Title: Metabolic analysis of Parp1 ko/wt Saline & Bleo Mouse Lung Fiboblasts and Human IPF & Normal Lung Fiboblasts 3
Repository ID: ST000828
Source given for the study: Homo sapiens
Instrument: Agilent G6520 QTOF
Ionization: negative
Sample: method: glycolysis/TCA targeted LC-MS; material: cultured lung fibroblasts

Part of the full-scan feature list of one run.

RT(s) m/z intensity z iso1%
1120 152.935 8.1e2 - -
1120 192.899 6.1e2 - -
1121 248.045 9.3e2 - -
1121 130.087 9.2e2 - -
1121 325.014 7.7e2 - -
1122 274.051 8.9e2 - -
1122 208.070 7.9e2 - -
1122 275.089 6.7e2 - -
1122 330.915 5.9e2 - -
1123 299.005 8.2e2 - -
1123 755.988 7.3e2 - -
1123 150.941 6.5e2 - -
1124 288.909 1.2e3 - -
1124 176.985 1.1e3 - -
1124 246.889 6.6e2 - -
1124 683.269 6.5e2 - -
1125 194.906 1.0e3 - -
1125 305.023 8.6e2 - -
1125 171.137 8.0e2 - -
1125 223.018 7.6e2 - -
1125 785.973 7.1e2 - -
1126 132.936 1.3e3 - -
1126 307.082 7.0e2 - -
1126 317.096 5.9e2 - -
1127 116.969 1.3e3 - -
1127 233.923 8.1e2 - -
1128 121.031 8.6e2 - -
1129 174.828 7.0e2 - -
1130 258.920 1.1e3 - -
1130 142.019 5.8e2 - -
1130 263.050 5.7e2 - -
1131 170.832 1.4e3 - -
1131 172.830 1.4e3 - -
1131 345.087 6.9e2 - -
1132 176.841 7.8e2 - -
1133 241.219 8.3e2 - -
1133 176.044 7.6e2 - -
1134 344.068 8.2e2 - -
1135 261.059 1.2e3 - -
1135 234.922 7.3e2 - -
1135 270.933 6.7e2 - -
1136 176.984 9.5e2 - -
1136 230.916 8.8e2 - -
1136 299.008 8.1e2 - -
1136 168.914 7.8e2 - -
1136 152.939 7.5e2 - -
1137 856.978 8.6e2 - -
1137 882.025 6.4e2 - -
1137 209.933 6.1e2 - -
1138 246.887 9.6e2 - -
1138 241.215 8.5e2 - -
1138 223.021 7.7e2 - -
1138 581.959 7.3e2 - -
1138 693.972 6.1e2 - -
1138 387.019 6.1e2 - -
1139 896.016 1.5e3 - -
1139 178.840 1.4e3 - -
1139 984.003 1.2e3 - -
1139 208.074 5.6e2 - -
1140 983.998 1.1e3 - -
1140 1005.969 9.8e2 1 39
1140 325.019 6.8e2 - -
1141 982.397 7.6e2 - -
1142 170.832 1.6e3 - -
1142 250.980 6.2e2 - -
1143 176.046 7.7e2 - -
1143 177.037 6.7e2 - -
1143 180.839 6.3e2 - -
1144 1080.007 7.9e2 - -
1145 174.828 7.1e2 - -
1145 235.179 6.8e2 - -
1147 246.891 8.6e2 - -
1147 233.923 7.9e2 - -
1148 168.836 1.0e3 - -
1148 176.842 8.1e2 - -
1148 370.931 6.9e2 - -
1148 314.969 6.0e2 - -
1148 205.037 6.0e2 - -
1149 249.033 1.2e3 - -
1149 958.240 6.7e2 - -
1149 223.019 6.1e2 - -
1150 857.969 9.6e2 - -
1150 1063.014 6.5e2 - -
1151 96.968 5.9e2 - -
1152 152.937 9.1e2 - -
1153 284.267 8.6e2 - -
1153 248.880 7.2e2 - -
1154 293.994 1.3e3 - -
1154 411.074 1.1e3 - -
1155 147.029 1.4e3 - -
1155 309.953 9.9e2 - -
1155 205.034 7.4e2 - -
1155 90.018 7.4e2 - -
1155 208.069 5.9e2 - -
1155 192.903 5.7e2 - -
1156 742.066 1.4e3 1 42
1156 305.023 5.8e2 - -
1157 227.203 9.2e2 - -
1157 213.001 6.9e2 - -
1157 223.021 6.8e2 - -
